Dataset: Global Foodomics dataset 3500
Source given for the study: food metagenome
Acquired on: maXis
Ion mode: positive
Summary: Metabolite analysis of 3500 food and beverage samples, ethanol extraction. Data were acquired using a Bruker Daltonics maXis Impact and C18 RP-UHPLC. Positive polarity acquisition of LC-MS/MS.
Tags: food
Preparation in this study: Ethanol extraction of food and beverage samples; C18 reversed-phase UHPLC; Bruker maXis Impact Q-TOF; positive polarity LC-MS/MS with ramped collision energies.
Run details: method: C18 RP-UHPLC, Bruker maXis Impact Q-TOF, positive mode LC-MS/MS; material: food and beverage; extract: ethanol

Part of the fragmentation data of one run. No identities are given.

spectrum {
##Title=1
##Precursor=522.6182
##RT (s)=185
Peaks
127.041;6
133.028;10
161.022;12
193.048;100
194.051;14
287.055;42
343.015;9
355.105;6
361.024;54
362.022;6
363.059;6
379.034;60
380.044;6
403.035;14
411.060;6
429.060;6
439.030;5
487.052;17
505.063;6
}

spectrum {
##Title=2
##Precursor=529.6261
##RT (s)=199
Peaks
147.044;5
175.038;23
207.065;100
208.068;10
219.013;10
237.028;6
249.075;8
287.054;29
288.062;4
324.999;6
343.017;7
345.060;4
361.023;26
369.120;11
379.035;43
380.038;9
439.031;5
487.059;11
505.065;6
506.067;4
}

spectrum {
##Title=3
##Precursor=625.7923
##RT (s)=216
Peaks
331.953;2
393.970;3
413.978;3
415.969;2
455.988;3
475.993;3
477.989;6
478.989;3
535.759;2
540.008;10
541.011;9
558.018;4
559.017;3
616.789;2
617.293;2
622.029;59
623.033;100
624.034;19
}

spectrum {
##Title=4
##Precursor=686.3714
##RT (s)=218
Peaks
70.068;10
171.113;11
173.093;11
183.148;42
184.150;6
211.142;20
235.090;15
242.149;7
268.166;100
269.164;14
284.199;9
339.197;7
343.195;8
353.255;46
381.249;32
382.252;10
424.291;12
452.288;24
553.336;8
622.023;10
668.363;7
686.373;69
}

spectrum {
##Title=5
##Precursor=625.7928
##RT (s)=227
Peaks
303.049;4
331.953;2
393.970;4
413.980;2
415.973;3
455.988;3
475.993;3
476.995;2
477.988;5
478.990;3
535.762;4
540.007;10
541.011;9
542.009;2
558.018;4
559.018;3
616.786;5
617.287;5
622.028;59
623.033;100
624.034;17
}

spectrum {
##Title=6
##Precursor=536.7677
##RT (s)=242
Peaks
112.077;5
115.036;6
414.337;20
415.334;9
527.765;100
528.262;73
528.766;22
529.286;6
}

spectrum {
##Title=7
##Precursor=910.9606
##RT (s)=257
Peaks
147.111;7
169.134;18
197.125;14
204.136;10
268.167;11
300.125;10
301.186;100
302.187;15
371.174;6
382.205;6
400.254;20
451.229;7
479.226;8
496.251;7
529.757;8
550.262;14
567.287;14
568.292;7
711.349;5
753.371;6
833.448;6
910.963;61
}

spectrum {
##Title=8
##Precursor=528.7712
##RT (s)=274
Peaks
85.031;3
97.029;3
114.089;3
115.026;2
127.038;3
145.050;7
161.131;4
163.058;3
255.210;4
273.218;3
416.354;22
417.360;7
447.742;3
457.204;11
457.707;6
458.210;3
462.750;3
519.763;12
520.264;6
520.763;3
525.747;3
528.771;100
}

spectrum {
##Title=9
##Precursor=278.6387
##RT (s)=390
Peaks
86.099;8
95.087;6
104.108;52
112.992;25
124.999;25
131.002;24
136.930;14
139.030;11
149.016;14
154.942;15
162.946;17
172.953;15
180.956;19
184.073;100
190.962;18
192.958;9
198.966;28
210.967;13
216.979;30
217.989;5
228.979;15
240.097;8
}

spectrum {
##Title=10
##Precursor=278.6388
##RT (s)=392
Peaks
86.098;9
104.107;42
112.992;10
125.002;16
131.003;25
136.932;17
139.033;19
143.074;12
149.013;14
154.944;31
162.951;12
172.954;15
180.955;21
184.075;100
190.963;21
198.966;21
216.978;23
228.977;19
277.135;54
}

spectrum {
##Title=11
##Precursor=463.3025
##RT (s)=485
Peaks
431.275;11
433.289;4
461.268;3
463.302;100
}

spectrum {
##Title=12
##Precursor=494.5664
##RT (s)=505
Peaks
363.173;4
494.566;100
}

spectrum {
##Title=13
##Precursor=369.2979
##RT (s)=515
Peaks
311.300;4
324.325;5
369.298;100
}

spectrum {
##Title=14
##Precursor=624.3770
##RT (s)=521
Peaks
393.971;2
475.993;2
477.989;5
540.006;11
558.017;4
622.029;100
}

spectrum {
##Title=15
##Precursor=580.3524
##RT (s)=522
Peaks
309.280;35
310.285;11
580.351;100
}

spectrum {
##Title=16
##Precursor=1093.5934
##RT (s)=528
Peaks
127.036;1
145.046;2
163.061;2
233.187;1
307.223;3
308.231;2
335.259;3
336.259;2
416.169;3
416.675;2
430.181;2
555.284;2
555.778;2
585.447;1
586.460;2
587.460;1
593.273;1
615.264;1
815.372;2
843.400;1
1090.576;1
1093.593;100
}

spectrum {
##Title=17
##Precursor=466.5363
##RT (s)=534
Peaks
184.075;5
466.535;100
}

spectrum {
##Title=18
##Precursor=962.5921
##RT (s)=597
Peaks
335.263;2
338.268;2
681.347;7
682.355;2
683.361;5
684.365;3
799.535;2
962.589;100
}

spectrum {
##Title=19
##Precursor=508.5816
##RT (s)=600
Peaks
507.338;3
508.582;100
}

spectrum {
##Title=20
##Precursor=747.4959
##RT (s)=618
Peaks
107.085;2
148.997;18
183.043;2
184.073;15
195.006;3
203.053;2
308.299;2
467.256;2
573.491;3
575.498;2
576.506;2
599.506;3
600.509;3
603.508;2
619.471;2
621.488;10
622.489;6
743.451;2
744.464;6
744.557;3
745.470;5
747.501;100
}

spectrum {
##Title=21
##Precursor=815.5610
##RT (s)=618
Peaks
101.097;2
117.089;2
157.099;2
175.132;3
184.073;25
185.076;4
186.123;5
337.106;3
389.250;3
447.302;3
505.336;6
563.375;3
573.485;5
575.516;2
687.628;2
737.496;2
747.503;3
748.515;3
813.513;8
815.563;100
}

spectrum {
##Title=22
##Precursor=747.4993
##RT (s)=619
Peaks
148.997;13
167.009;2
184.073;19
185.071;2
308.290;2
467.247;2
573.492;3
575.505;4
599.503;4
600.512;3
601.526;2
603.529;3
619.474;3
621.487;9
622.482;6
623.478;2
744.472;7
745.472;5
747.503;100
}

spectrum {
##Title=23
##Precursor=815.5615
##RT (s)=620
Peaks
99.082;2
115.074;2
117.091;2
175.133;4
184.073;22
186.123;2
389.248;2
447.292;9
505.334;5
533.271;4
573.453;2
573.490;3
574.492;3
621.418;5
622.433;2
637.485;2
679.459;3
795.553;3
813.509;10
815.560;100
}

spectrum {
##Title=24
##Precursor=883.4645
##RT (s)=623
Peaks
283.009;2
305.981;7
306.983;2
335.250;3
429.374;3
595.467;3
605.238;10
606.237;4
607.250;2
721.490;7
743.462;3
883.463;100
}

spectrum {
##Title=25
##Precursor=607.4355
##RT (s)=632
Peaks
605.424;4
607.431;100
}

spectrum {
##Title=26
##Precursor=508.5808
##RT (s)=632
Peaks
507.332;12
508.331;4
508.583;100
}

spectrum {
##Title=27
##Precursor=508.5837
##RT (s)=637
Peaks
506.564;3
508.581;100
}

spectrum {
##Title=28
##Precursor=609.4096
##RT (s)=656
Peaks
409.770;5
447.290;10
505.330;9
563.364;5
607.412;6
607.515;5
609.412;100
}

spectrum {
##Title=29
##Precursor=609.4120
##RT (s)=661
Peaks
313.193;7
609.408;100
}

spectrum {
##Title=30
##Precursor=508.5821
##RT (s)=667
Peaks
492.552;5
508.583;100
}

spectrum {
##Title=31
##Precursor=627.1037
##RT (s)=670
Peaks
117.090;6
186.126;8
409.269;8
447.287;12
505.336;8
542.023;9
622.402;6
623.028;10
623.938;10
624.035;100
625.034;14
}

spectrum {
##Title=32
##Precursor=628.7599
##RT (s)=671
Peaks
389.249;4
409.267;3
438.292;5
447.291;4
467.815;3
505.335;2
554.876;2
563.376;5
597.486;2
621.418;2
628.759;100
}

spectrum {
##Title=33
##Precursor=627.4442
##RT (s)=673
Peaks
157.124;11
190.900;10
313.199;11
389.249;17
438.283;10
438.791;10
447.293;14
467.316;10
496.327;19
505.331;16
563.380;16
612.746;10
621.416;15
624.031;100
625.029;25
}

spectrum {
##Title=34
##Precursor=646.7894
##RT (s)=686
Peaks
117.089;53
331.210;83
351.226;74
371.234;66
380.744;57
389.253;97
409.267;87
438.290;61
438.799;53
447.300;100
467.312;53
475.283;78
496.328;64
505.336;73
563.379;74
621.411;76
632.095;86
632.423;67
}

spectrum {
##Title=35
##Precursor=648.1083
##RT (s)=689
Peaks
313.200;4
337.104;3
342.228;2
351.221;2
371.237;2
380.247;3
389.252;5
409.266;2
438.295;4
438.792;2
447.289;3
448.299;2
452.789;2
467.304;2
467.810;2
496.830;2
505.339;4
568.368;2
621.422;3
622.421;2
648.104;100
}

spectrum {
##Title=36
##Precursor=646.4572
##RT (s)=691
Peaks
313.195;90
389.250;85
409.268;100
438.289;71
621.413;79
632.093;57
632.423;62
}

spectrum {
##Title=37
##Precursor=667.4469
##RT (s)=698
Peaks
351.220;7
389.244;5
667.451;100
}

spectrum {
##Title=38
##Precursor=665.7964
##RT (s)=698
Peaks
90.979;69
380.244;85
417.252;80
475.290;100
510.332;69
563.386;91
649.417;75
651.773;95
}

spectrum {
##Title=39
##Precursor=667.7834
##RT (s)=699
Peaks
87.045;4
157.108;3
365.219;4
394.241;4
438.785;3
447.292;3
452.285;4
467.301;3
481.304;5
496.334;5
621.419;3
622.036;3
667.787;100
}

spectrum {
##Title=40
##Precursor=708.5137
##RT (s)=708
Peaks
439.206;11
440.207;2
495.266;67
496.269;26
497.270;2
551.329;88
552.334;32
553.340;7
607.391;100
608.397;42
609.397;9
663.456;89
664.457;47
665.462;9
666.465;3
705.476;3
705.802;3
708.508;4
}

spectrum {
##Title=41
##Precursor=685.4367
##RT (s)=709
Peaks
685.437;100
}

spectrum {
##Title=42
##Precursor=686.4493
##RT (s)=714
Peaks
365.213;3
380.245;2
394.243;5
475.286;7
533.339;3
539.345;3
649.398;2
670.790;6
671.462;3
672.116;3
683.454;4
686.450;100
}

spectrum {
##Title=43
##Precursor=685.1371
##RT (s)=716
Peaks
389.258;41
409.265;60
423.263;53
452.289;43
475.294;62
533.334;66
539.352;46
591.376;57
649.402;57
650.412;41
671.124;87
683.438;100
}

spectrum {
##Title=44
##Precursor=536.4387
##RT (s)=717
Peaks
105.070;3
119.085;4
133.102;5
143.085;3
145.101;4
157.104;4
197.133;2
203.048;3
254.248;3
281.294;14
282.279;100
283.283;14
299.306;24
300.311;6
}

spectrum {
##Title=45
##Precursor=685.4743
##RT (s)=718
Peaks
389.255;29
447.295;43
467.308;28
481.314;46
559.507;32
615.492;100
616.502;43
670.791;36
671.108;33
683.399;28
683.449;45
}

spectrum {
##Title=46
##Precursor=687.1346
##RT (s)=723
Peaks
313.198;3
331.210;2
342.225;2
351.225;4
409.261;3
438.291;4
447.295;3
621.416;3
679.459;3
684.433;2
685.428;11
687.135;100
}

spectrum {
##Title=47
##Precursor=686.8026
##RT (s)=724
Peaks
186.120;3
313.196;3
342.222;2
380.249;3
389.249;3
409.268;3
438.282;3
438.780;3
467.294;3
496.332;3
615.487;3
679.467;2
683.444;4
686.800;100
}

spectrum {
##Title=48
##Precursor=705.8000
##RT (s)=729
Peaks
394.745;6
417.251;5
475.287;6
481.803;4
510.330;5
533.325;4
539.349;6
641.510;8
690.135;7
690.448;5
690.810;9
705.802;100
}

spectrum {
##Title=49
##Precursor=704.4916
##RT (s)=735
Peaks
157.103;11
438.287;12
563.382;11
641.518;14
690.140;21
701.480;13
702.503;19
702.601;100
}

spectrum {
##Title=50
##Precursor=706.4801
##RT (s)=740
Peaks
117.092;4
389.254;3
409.267;4
447.295;3
467.308;6
525.349;5
621.429;4
679.468;3
706.482;100
}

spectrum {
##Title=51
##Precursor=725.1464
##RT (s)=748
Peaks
148.998;22
423.268;7
452.286;7
475.274;7
510.321;5
568.370;6
573.486;5
595.457;7
596.469;8
597.490;6
598.484;5
706.476;4
709.461;4
709.812;7
710.485;4
721.483;9
722.483;15
723.472;6
725.148;100
}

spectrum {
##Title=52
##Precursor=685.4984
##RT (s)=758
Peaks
301.210;4
327.227;4
617.514;100
618.515;41
619.526;8
683.438;5
}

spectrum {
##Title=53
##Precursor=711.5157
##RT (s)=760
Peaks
90.979;4
327.228;4
643.528;100
644.531;47
645.532;10
646.533;3
}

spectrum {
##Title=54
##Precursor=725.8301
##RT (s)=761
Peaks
148.996;11
467.303;8
496.328;6
525.352;5
596.480;5
685.439;6
722.477;9
725.831;100
}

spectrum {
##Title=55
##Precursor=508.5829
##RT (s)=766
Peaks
492.542;3
508.581;100
}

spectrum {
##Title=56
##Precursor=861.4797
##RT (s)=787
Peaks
216.923;1
226.955;1
270.982;1
365.106;1
583.253;10
584.256;2
585.265;1
586.255;1
605.236;4
606.241;1
607.253;2
791.483;3
792.482;1
859.462;1
861.478;100
}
